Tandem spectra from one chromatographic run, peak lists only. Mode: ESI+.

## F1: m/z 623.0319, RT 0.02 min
393.959 | 15
413.967 | 10
415.963 | 11
455.979 | 14
475.987 | 16
477.983 | 30
540.003 | 76
541.006 | 8
558.014 | 30
623.032 | 100

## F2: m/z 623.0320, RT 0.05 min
393.959 | 16
413.967 | 11
415.962 | 12
455.979 | 13
475.987 | 16
477.983 | 35
540.002 | 91
541.004 | 10
558.013 | 32
623.032 | 100

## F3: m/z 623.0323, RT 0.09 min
393.960 | 14
413.967 | 9
415.962 | 11
455.980 | 13
475.988 | 16
477.984 | 26
540.002 | 74
541.005 | 8
558.014 | 25
623.033 | 100

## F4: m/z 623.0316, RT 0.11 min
331.938 | 9
393.960 | 16
413.967 | 10
455.980 | 14
475.987 | 15
477.982 | 31
540.003 | 84
541.007 | 10
558.014 | 25
623.033 | 100

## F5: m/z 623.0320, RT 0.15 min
393.960 | 17
413.967 | 10
415.961 | 9
455.981 | 13
475.987 | 18
477.982 | 29
540.003 | 84
541.006 | 10
558.014 | 28
623.032 | 100

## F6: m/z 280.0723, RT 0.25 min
80.897 | 5
104.061 | 5
119.961 | 10
142.911 | 5
162.015 | 7
163.993 | 6
164.896 | 100
200.011 | 7
203.025 | 27
220.993 | 17

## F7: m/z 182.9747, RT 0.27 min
91.005 | 20
95.001 | 14
100.956 | 100
101.957 | 8
102.953 | 100
104.947 | 45
119.007 | 18
120.015 | 7
123.003 | 10
136.035 | 17

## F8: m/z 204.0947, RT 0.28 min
70.008 | 6
83.993 | 5
84.029 | 22
84.978 | 100
110.029 | 6
129.060 | 6
130.012 | 7
144.064 | 17
204.095 | 5

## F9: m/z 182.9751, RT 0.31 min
91.005 | 100
92.010 | 9
95.000 | 45
100.956 | 14
102.952 | 13
107.004 | 25
119.007 | 66
123.002 | 52
134.879 | 10
136.037 | 78

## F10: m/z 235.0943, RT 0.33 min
82.001 | 9
92.996 | 7
110.027 | 100
111.030 | 7
146.023 | 9
154.038 | 7
162.068 | 13
207.097 | 8
217.082 | 10
235.095 | 52

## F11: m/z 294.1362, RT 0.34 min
86.046 | 9
87.989 | 9
128.066 | 12
143.020 | 9
161.034 | 22
212.101 | 29
230.114 | 100
231.117 | 10
258.112 | 35
276.125 | 22

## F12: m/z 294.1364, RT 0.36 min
86.046 | 11
86.982 | 9
128.066 | 13
143.020 | 9
161.034 | 21
212.101 | 29
230.114 | 100
231.117 | 10
258.112 | 38
276.124 | 21

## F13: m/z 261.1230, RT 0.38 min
83.994 | 19
84.030 | 60
86.046 | 100
119.007 | 20
123.002 | 38
129.062 | 25
130.010 | 33
132.061 | 18
136.036 | 87
165.020 | 34

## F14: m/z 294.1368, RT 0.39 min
84.030 | 24
86.046 | 12
120.039 | 12
128.067 | 12
136.036 | 12
161.034 | 24
212.101 | 35
230.114 | 100
258.112 | 39
276.124 | 21

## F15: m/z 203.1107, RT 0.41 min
69.015 | 7
70.011 | 9
84.030 | 27
86.046 | 100
98.012 | 6
123.014 | 19
123.998 | 6
130.025 | 31
134.940 | 8
157.038 | 11

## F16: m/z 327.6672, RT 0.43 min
84.030 | 50
86.046 | 10
110.027 | 100
111.029 | 6
129.062 | 22
155.046 | 8
156.041 | 8
209.076 | 8
227.088 | 45
298.123 | 10

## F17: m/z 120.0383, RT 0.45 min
76.986 | 9
91.006 | 56
92.009 | 6
95.001 | 10
102.000 | 14
103.008 | 100
104.011 | 16
104.999 | 29
118.023 | 8
120.038 | 16

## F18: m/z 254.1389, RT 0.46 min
98.013 | 14
98.928 | 7
125.030 | 22
167.085 | 28
169.101 | 6
194.100 | 5
195.084 | 100
196.087 | 10
197.099 | 8
254.139 | 9

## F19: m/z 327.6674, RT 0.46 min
84.030 | 44
110.027 | 89
120.038 | 100
127.046 | 30
155.046 | 34
166.053 | 71
227.088 | 37
264.102 | 25
292.101 | 21
310.112 | 22

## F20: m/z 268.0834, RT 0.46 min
86.046 | 12
110.027 | 10
120.038 | 5
132.062 | 8
136.022 | 100
137.025 | 7
143.080 | 10
148.934 | 6
192.932 | 5
210.944 | 4

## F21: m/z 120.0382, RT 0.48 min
76.985 | 6
91.005 | 55
92.009 | 8
95.002 | 6
102.000 | 7
103.008 | 100
104.011 | 9
104.999 | 20
118.022 | 8
120.038 | 19

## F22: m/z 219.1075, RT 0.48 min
86.046 | 100
110.026 | 14
130.025 | 15
132.006 | 12
132.062 | 43
142.954 | 13
145.941 | 21
158.972 | 17
160.967 | 61
173.096 | 17

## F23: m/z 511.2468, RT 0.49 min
70.010 | 15
127.046 | 100
155.046 | 82
187.077 | 54
244.106 | 13
268.108 | 18
325.135 | 17
357.164 | 41
454.223 | 28
511.248 | 32

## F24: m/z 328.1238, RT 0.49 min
110.026 | 28
120.038 | 80
127.046 | 19
132.041 | 75
161.034 | 21
166.052 | 26
246.090 | 28
264.102 | 100
292.100 | 52
310.112 | 33

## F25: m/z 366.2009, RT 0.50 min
110.027 | 100
129.062 | 12
156.041 | 12
166.027 | 55
178.102 | 19
223.130 | 17
234.099 | 25
235.096 | 26
251.128 | 25
253.108 | 10

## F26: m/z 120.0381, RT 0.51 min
76.985 | 5
80.983 | 8
91.005 | 46
95.001 | 14
101.999 | 13
103.008 | 100
104.010 | 14
104.999 | 22
118.021 | 13
120.038 | 13

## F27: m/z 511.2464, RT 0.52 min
70.011 | 13
127.045 | 100
155.046 | 81
187.077 | 48
244.105 | 12
268.108 | 18
325.136 | 15
357.164 | 36
454.222 | 24
511.247 | 31

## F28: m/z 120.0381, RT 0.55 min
76.986 | 13
80.982 | 8
91.005 | 41
95.001 | 11
101.999 | 9
103.008 | 100
104.010 | 8
104.998 | 24
118.021 | 14
120.039 | 17

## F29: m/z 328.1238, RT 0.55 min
110.027 | 24
120.038 | 62
132.041 | 73
161.034 | 22
162.057 | 17
166.053 | 22
246.089 | 35
264.102 | 100
292.100 | 66
310.112 | 30

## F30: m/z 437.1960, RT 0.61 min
70.010 | 15
129.061 | 4
136.036 | 75
137.040 | 7
203.074 | 100
204.077 | 11
207.085 | 24
208.088 | 3
235.085 | 3

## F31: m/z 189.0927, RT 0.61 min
70.010 | 9
78.968 | 8
84.032 | 6
86.010 | 8
86.046 | 100
87.049 | 10
132.061 | 19
133.067 | 5
176.936 | 5

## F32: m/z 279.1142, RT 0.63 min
70.011 | 6
86.046 | 3
91.005 | 17
116.027 | 23
119.007 | 19
120.039 | 3
132.062 | 4
136.036 | 100
137.040 | 8

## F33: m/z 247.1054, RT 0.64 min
84.030 | 23
86.046 | 100
87.989 | 20
109.979 | 15
110.027 | 16
113.064 | 21
120.037 | 13
132.061 | 52
141.064 | 34
143.080 | 15

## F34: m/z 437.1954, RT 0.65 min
70.010 | 17
86.046 | 6
110.027 | 7
127.046 | 6
129.061 | 10
136.036 | 80
137.039 | 6
203.074 | 100
204.078 | 10
207.085 | 24

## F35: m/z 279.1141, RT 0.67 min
70.010 | 8
86.045 | 9
91.005 | 23
110.027 | 7
116.027 | 24
119.006 | 23
120.039 | 8
132.062 | 10
136.036 | 100
137.040 | 8

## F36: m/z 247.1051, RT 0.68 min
70.011 | 24
73.970 | 16
84.030 | 31
86.046 | 100
110.026 | 50
116.027 | 13
120.038 | 17
132.062 | 40
141.064 | 31
143.081 | 18

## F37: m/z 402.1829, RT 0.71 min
70.010 | 55
84.030 | 75
129.061 | 62
130.009 | 47
136.037 | 41
148.023 | 100
173.060 | 72
185.061 | 39
235.068 | 49
373.161 | 65

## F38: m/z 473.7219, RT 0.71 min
86.046 | 30
129.062 | 69
143.080 | 100
177.056 | 28
203.073 | 24
231.073 | 31
244.107 | 25
299.154 | 31
388.663 | 43
389.168 | 26

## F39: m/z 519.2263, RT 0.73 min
86.046 | 18
102.008 | 26
130.010 | 17
148.023 | 20
197.099 | 39
215.112 | 100
241.058 | 37
243.110 | 26
259.071 | 72
277.083 | 14

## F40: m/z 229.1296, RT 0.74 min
70.011 | 85
72.025 | 15
84.029 | 16
84.989 | 14
86.046 | 100
98.928 | 12
113.063 | 55
116.028 | 22
141.064 | 79
169.065 | 12

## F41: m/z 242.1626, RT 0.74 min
84.030 | 44
86.046 | 28
112.032 | 27
112.991 | 22
113.064 | 53
120.038 | 48
141.064 | 100
152.107 | 46
197.136 | 60
225.135 | 92

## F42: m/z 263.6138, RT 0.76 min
83.994 | 28
86.046 | 10
110.027 | 100
111.030 | 5
143.080 | 11
156.041 | 5
166.028 | 7
181.077 | 4
209.076 | 9
227.089 | 34

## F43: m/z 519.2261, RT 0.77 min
86.046 | 19
102.008 | 31
148.024 | 24
188.040 | 54
197.099 | 39
205.070 | 15
215.112 | 100
241.058 | 41
243.111 | 27
259.071 | 61

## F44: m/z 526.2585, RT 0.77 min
86.046 | 12
110.027 | 100
187.041 | 12
209.075 | 13
227.089 | 97
228.093 | 11
391.198 | 10
437.206 | 13
508.250 | 17
526.258 | 31

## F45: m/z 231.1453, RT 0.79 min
69.014 | 7
70.010 | 27
72.027 | 22
84.031 | 4
86.046 | 100
87.049 | 8
116.027 | 17
118.041 | 4
132.062 | 5
150.933 | 3

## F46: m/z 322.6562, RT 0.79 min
86.010 | 47
86.046 | 52
116.027 | 18
143.044 | 27
143.080 | 100
158.057 | 23
159.042 | 20
171.043 | 25
175.086 | 58
187.041 | 15

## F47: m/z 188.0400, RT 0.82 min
91.005 | 19
115.011 | 45
116.016 | 8
117.015 | 18
118.022 | 100
142.027 | 29
143.035 | 81
144.042 | 27
146.023 | 33
170.027 | 12

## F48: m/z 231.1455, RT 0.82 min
70.010 | 28
72.027 | 12
83.993 | 14
86.046 | 100
87.049 | 4
116.028 | 21
118.044 | 4
150.932 | 4

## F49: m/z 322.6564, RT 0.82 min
86.010 | 47
86.046 | 59
116.027 | 30
143.044 | 34
143.080 | 100
158.057 | 29
159.042 | 21
171.044 | 32
175.087 | 74
187.042 | 20

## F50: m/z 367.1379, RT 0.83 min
110.026 | 32
120.039 | 17
130.024 | 30
132.041 | 17
144.043 | 34
146.023 | 75
156.045 | 36
188.040 | 100
229.072 | 36
332.098 | 20

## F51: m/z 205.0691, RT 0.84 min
115.011 | 19
117.015 | 15
118.022 | 100
130.025 | 20
132.041 | 30
142.027 | 24
143.035 | 48
144.043 | 43
146.023 | 81
170.027 | 16

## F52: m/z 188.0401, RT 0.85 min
91.005 | 21
115.011 | 33
116.014 | 9
117.014 | 17
118.022 | 100
142.027 | 21
143.035 | 81
144.042 | 30
146.023 | 30
170.028 | 12

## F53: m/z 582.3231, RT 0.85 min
84.030 | 7
129.062 | 100
215.112 | 46
240.074 | 6
240.111 | 19
343.221 | 9
351.153 | 9
368.182 | 7
465.239 | 8
582.324 | 58

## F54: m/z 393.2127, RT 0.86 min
86.046 | 14
120.038 | 17
164.073 | 39
189.057 | 27
196.104 | 14
212.101 | 33
230.114 | 100
309.164 | 69
310.168 | 14
357.190 | 27

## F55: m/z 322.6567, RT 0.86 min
86.010 | 34
86.046 | 80
116.028 | 23
129.062 | 28
143.045 | 31
143.080 | 100
158.057 | 23
159.055 | 34
171.044 | 24
175.086 | 58

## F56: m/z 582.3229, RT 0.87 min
84.030 | 8
129.062 | 100
130.065 | 8
215.112 | 49
240.111 | 21
343.220 | 9
351.153 | 10
368.180 | 7
465.239 | 8
582.323 | 57

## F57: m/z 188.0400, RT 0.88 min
91.005 | 18
115.011 | 38
116.016 | 8
117.015 | 18
118.022 | 100
142.027 | 33
143.035 | 90
144.042 | 34
146.022 | 34
170.026 | 13

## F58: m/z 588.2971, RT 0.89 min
187.077 | 76
202.054 | 52
257.103 | 12
259.082 | 14
268.071 | 14
275.115 | 10
285.100 | 100
286.099 | 16
303.113 | 66
384.176 | 28

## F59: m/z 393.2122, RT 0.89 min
86.010 | 15
86.046 | 18
120.038 | 36
164.073 | 40
177.070 | 15
189.057 | 62
212.101 | 29
230.114 | 100
309.164 | 74
357.189 | 24

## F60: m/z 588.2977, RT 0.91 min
187.077 | 85
202.054 | 58
259.081 | 11
268.073 | 16
275.115 | 12
285.100 | 100
286.099 | 18
303.113 | 70
304.112 | 11
384.177 | 27

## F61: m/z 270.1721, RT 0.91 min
98.013 | 21
138.089 | 9
141.064 | 13
148.935 | 10
166.089 | 12
183.118 | 63
210.945 | 9
211.117 | 100
212.120 | 11
270.172 | 18

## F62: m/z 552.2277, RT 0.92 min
70.011 | 7
136.036 | 82
137.040 | 7
159.042 | 13
187.041 | 9
203.074 | 100
204.077 | 10
366.153 | 5

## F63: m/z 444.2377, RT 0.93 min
70.010 | 11
86.046 | 10
130.010 | 12
147.039 | 49
173.096 | 28
213.059 | 7
227.077 | 12
230.088 | 28
244.106 | 100
245.109 | 13

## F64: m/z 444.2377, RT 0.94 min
70.010 | 15
86.046 | 10
130.009 | 15
147.039 | 51
173.096 | 27
213.060 | 6
227.078 | 11
230.089 | 25
244.106 | 100
245.109 | 12

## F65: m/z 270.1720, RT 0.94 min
98.012 | 21
138.089 | 10
141.064 | 16
148.935 | 12
166.090 | 11
183.118 | 68
210.945 | 8
211.117 | 100
212.121 | 11
270.173 | 17

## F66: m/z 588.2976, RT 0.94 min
187.077 | 94
188.080 | 11
202.054 | 57
257.102 | 10
268.073 | 14
285.100 | 100
286.091 | 21
303.113 | 58
304.106 | 13
384.177 | 26

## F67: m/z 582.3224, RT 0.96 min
129.062 | 100
215.112 | 47
240.110 | 21
244.141 | 12
301.169 | 7
343.220 | 9
351.152 | 10
368.183 | 7
414.225 | 25
582.323 | 48

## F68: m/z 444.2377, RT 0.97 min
70.010 | 16
86.046 | 9
130.009 | 15
147.039 | 56
173.096 | 28
213.060 | 5
227.078 | 12
230.089 | 24
244.106 | 100
245.109 | 14

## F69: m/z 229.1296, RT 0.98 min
70.010 | 45
72.027 | 7
83.993 | 14
84.030 | 9
86.046 | 56
110.029 | 5
113.064 | 6
116.027 | 100
129.062 | 6
141.064 | 12

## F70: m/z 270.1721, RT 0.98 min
98.013 | 22
141.064 | 14
148.935 | 31
166.947 | 13
183.118 | 76
192.932 | 20
210.945 | 29
211.117 | 100
212.121 | 11
270.171 | 17

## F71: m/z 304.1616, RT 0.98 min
91.005 | 10
98.013 | 20
110.027 | 16
120.039 | 21
175.054 | 11
200.078 | 19
217.107 | 54
245.105 | 100
246.110 | 12
304.161 | 20

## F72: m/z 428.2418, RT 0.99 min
70.010 | 8
86.046 | 8
130.010 | 14
147.039 | 51
148.042 | 3
157.098 | 15
227.078 | 11
244.106 | 100
245.110 | 13

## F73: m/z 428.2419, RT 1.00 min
70.010 | 12
86.046 | 10
130.010 | 16
147.039 | 56
157.099 | 16
227.077 | 11
244.106 | 100
245.109 | 11

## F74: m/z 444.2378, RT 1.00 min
70.010 | 13
86.046 | 9
130.009 | 14
147.039 | 48
173.096 | 27
213.060 | 6
227.077 | 14
230.089 | 25
244.106 | 100
245.109 | 12

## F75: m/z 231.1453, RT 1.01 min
69.016 | 4
70.010 | 21
72.027 | 100
73.031 | 7
84.029 | 4
86.046 | 54
116.028 | 42
132.062 | 12
132.919 | 5
148.935 | 4

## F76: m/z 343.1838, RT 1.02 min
70.011 | 31
86.047 | 15
110.027 | 21
127.046 | 100
129.061 | 10
155.046 | 67
156.044 | 10
173.060 | 10
183.118 | 14
263.119 | 8

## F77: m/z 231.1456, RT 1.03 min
70.011 | 12
72.027 | 100
73.030 | 4
84.029 | 4
86.046 | 35
116.027 | 24
132.062 | 6
148.934 | 3

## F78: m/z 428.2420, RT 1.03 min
70.010 | 9
86.046 | 8
130.010 | 14
147.039 | 53
148.042 | 3
157.098 | 13
227.077 | 11
244.106 | 100
245.109 | 12

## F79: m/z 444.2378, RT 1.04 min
70.010 | 16
86.046 | 12
129.062 | 10
130.010 | 16
147.040 | 55
169.101 | 10
173.096 | 26
227.078 | 17
230.089 | 25
244.106 | 100

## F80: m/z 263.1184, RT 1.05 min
70.010 | 32
83.994 | 40
86.046 | 37
110.027 | 100
129.062 | 20
156.994 | 18
182.976 | 62
185.963 | 29
200.988 | 98
227.089 | 40

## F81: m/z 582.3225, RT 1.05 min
129.062 | 100
167.047 | 11
195.046 | 7
215.112 | 46
240.111 | 21
343.221 | 11
351.152 | 7
368.179 | 9
465.238 | 8
582.325 | 51

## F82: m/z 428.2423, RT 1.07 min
70.011 | 12
86.046 | 8
130.010 | 16
147.039 | 56
157.098 | 14
227.078 | 11
244.106 | 100
245.109 | 11

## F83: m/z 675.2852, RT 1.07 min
157.062 | 8
185.061 | 17
217.057 | 5
227.040 | 6
235.068 | 18
245.053 | 21
314.119 | 5
332.130 | 100
333.134 | 15
344.131 | 5

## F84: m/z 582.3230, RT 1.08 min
84.031 | 8
129.062 | 100
195.047 | 7
215.112 | 46
240.110 | 20
343.221 | 9
351.154 | 7
414.223 | 9
465.239 | 8
582.324 | 51

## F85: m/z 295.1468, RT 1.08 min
86.046 | 37
98.928 | 25
110.027 | 14
120.038 | 100
136.037 | 31
165.020 | 17
166.052 | 33
176.956 | 16
194.970 | 21
236.963 | 13

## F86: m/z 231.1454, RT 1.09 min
70.010 | 53
72.027 | 100
73.030 | 16
84.030 | 14
86.046 | 69
116.027 | 69
132.063 | 8
132.918 | 11
148.935 | 7
150.930 | 7

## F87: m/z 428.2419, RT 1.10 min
70.010 | 12
86.046 | 11
110.026 | 4
129.061 | 8
130.009 | 17
147.039 | 48
157.098 | 15
227.078 | 12
244.106 | 100
245.109 | 13

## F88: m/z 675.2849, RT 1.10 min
70.010 | 4
157.061 | 6
185.061 | 17
217.055 | 6
235.068 | 17
245.054 | 22
314.119 | 5
332.130 | 100
333.133 | 18
344.131 | 5

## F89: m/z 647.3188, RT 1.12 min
229.130 | 11
244.117 | 18
255.086 | 9
272.115 | 10
470.230 | 7
566.292 | 18
583.319 | 100
584.321 | 32
585.324 | 7
647.319 | 88

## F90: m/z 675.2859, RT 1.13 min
157.062 | 9
185.061 | 18
217.055 | 8
227.041 | 6
235.068 | 17
245.054 | 22
314.119 | 5
332.130 | 100
333.134 | 16
431.204 | 5

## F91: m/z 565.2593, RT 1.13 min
70.010 | 12
136.036 | 25
147.039 | 9
157.062 | 29
185.061 | 39
207.085 | 22
234.085 | 26
313.133 | 8
331.147 | 100
332.150 | 18

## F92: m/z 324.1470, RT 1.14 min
70.011 | 15
110.027 | 9
120.038 | 15
129.061 | 9
143.080 | 9
186.898 | 9
200.122 | 12
229.130 | 9
272.115 | 100
273.117 | 10

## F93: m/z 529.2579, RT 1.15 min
70.010 | 17
129.062 | 21
155.046 | 56
187.040 | 28
187.077 | 31
201.058 | 24
244.105 | 18
284.105 | 50
373.160 | 100
374.164 | 22

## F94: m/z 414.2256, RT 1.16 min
70.010 | 15
86.046 | 9
130.010 | 19
143.080 | 22
147.039 | 63
148.042 | 4
155.046 | 4
227.078 | 13
244.106 | 100
245.109 | 14

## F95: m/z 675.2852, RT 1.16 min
157.062 | 9
185.062 | 20
217.056 | 6
235.068 | 20
245.053 | 24
314.117 | 7
332.130 | 100
333.133 | 16
344.131 | 5
431.206 | 5

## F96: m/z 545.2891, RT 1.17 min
119.039 | 22
171.044 | 15
195.046 | 12
202.089 | 10
215.113 | 100
216.115 | 13
230.089 | 65
316.171 | 23
331.148 | 18
375.140 | 14

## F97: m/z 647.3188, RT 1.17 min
229.129 | 9
244.114 | 14
255.086 | 6
272.114 | 9
470.229 | 7
556.297 | 9
566.292 | 16
583.320 | 100
584.322 | 28
647.318 | 96

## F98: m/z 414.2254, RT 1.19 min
70.010 | 16
86.046 | 10
130.010 | 22
143.080 | 24
147.039 | 65
148.042 | 5
227.078 | 14
244.106 | 100
245.110 | 12

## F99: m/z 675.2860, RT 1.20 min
157.062 | 6
185.061 | 19
217.056 | 6
227.040 | 5
235.068 | 19
244.106 | 6
245.054 | 22
332.130 | 100
333.133 | 14
431.205 | 4

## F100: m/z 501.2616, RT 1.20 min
86.046 | 21
129.062 | 16
143.044 | 32
171.043 | 100
171.079 | 13
203.110 | 14
256.144 | 28
284.141 | 33
373.197 | 47
374.200 | 12

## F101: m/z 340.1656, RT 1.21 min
70.010 | 34
110.027 | 100
120.038 | 38
147.039 | 32
155.056 | 62
244.107 | 35
266.104 | 74
288.091 | 30
305.118 | 43
323.131 | 78

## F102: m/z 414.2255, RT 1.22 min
70.010 | 17
86.046 | 9
130.009 | 20
143.080 | 22
147.039 | 65
148.042 | 4
227.077 | 12
244.106 | 100
245.109 | 12

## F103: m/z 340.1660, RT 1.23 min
70.010 | 45
110.027 | 100
120.038 | 34
130.009 | 33
147.040 | 33
155.056 | 54
244.106 | 34
266.104 | 76
305.119 | 41
323.131 | 80

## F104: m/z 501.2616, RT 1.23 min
86.046 | 20
129.061 | 17
143.044 | 22
143.080 | 14
171.043 | 100
203.111 | 14
256.144 | 29
284.143 | 34
373.197 | 46
374.197 | 11

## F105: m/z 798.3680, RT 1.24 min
244.106 | 22
268.108 | 9
357.164 | 15
442.189 | 17
454.223 | 100
455.224 | 23
511.245 | 23
612.262 | 18
612.296 | 18
798.371 | 69

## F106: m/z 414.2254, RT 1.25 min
70.010 | 18
86.046 | 10
130.009 | 21
143.080 | 21
147.039 | 64
148.043 | 4
227.077 | 14
244.106 | 100
245.108 | 12

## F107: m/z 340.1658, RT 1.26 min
110.027 | 100
120.039 | 48
147.038 | 31
155.056 | 56
188.041 | 33
244.107 | 32
266.104 | 94
288.091 | 39
305.118 | 53
323.131 | 77

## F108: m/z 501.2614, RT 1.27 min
129.062 | 28
133.021 | 17
143.043 | 38
147.040 | 16
171.044 | 100
183.117 | 17
203.074 | 17
256.144 | 20
284.142 | 23
373.197 | 38

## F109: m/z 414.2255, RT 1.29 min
70.010 | 18
86.046 | 10
129.062 | 5
130.010 | 18
143.080 | 22
147.039 | 64
148.043 | 4
227.077 | 14
244.106 | 100
245.108 | 12

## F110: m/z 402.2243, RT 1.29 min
72.027 | 27
86.046 | 33
110.027 | 13
129.062 | 45
133.021 | 100
143.080 | 13
157.062 | 14
171.080 | 49
215.076 | 7
232.103 | 11

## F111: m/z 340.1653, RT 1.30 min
70.010 | 33
110.027 | 100
120.038 | 94
147.039 | 32
155.055 | 39
175.087 | 31
244.106 | 31
266.103 | 78
305.118 | 41
323.130 | 55

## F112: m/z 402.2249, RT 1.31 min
70.010 | 12
72.027 | 26
86.046 | 49
110.027 | 11
129.061 | 61
133.021 | 100
143.080 | 26
157.061 | 21
171.080 | 45
232.105 | 20

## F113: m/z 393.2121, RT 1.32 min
150.055 | 64
180.070 | 16
182.086 | 16
198.084 | 42
216.097 | 100
230.114 | 56
309.165 | 76
310.166 | 15
339.177 | 18
357.191 | 17

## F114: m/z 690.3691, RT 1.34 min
84.030 | 17
129.062 | 28
173.096 | 30
197.135 | 11
201.095 | 20
249.049 | 16
343.220 | 19
373.159 | 10
414.298 | 10
690.369 | 100

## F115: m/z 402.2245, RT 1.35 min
70.010 | 25
72.026 | 29
86.046 | 51
110.027 | 23
129.062 | 83
133.021 | 100
143.080 | 36
157.063 | 26
171.079 | 56
173.060 | 22

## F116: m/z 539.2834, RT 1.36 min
127.045 | 99
155.046 | 87
215.111 | 51
255.124 | 22
268.110 | 21
325.136 | 19
385.196 | 36
421.212 | 24
482.257 | 25
539.289 | 100

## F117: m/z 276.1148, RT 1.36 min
98.928 | 21
116.943 | 13
120.038 | 38
144.044 | 12
146.023 | 52
159.057 | 21
170.028 | 9
188.040 | 100
189.044 | 10
199.069 | 16

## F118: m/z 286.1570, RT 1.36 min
70.011 | 100
84.029 | 33
86.045 | 49
110.025 | 65
116.029 | 30
120.038 | 24
127.046 | 96
129.061 | 29
155.048 | 40
229.129 | 49

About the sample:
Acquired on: impact HD
Sample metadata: treatment: coffee extract; setting: anaerobic; extract: 50% methanol-water; time: 48 h; run type: medium control; medium: diluted BHI
Dataset: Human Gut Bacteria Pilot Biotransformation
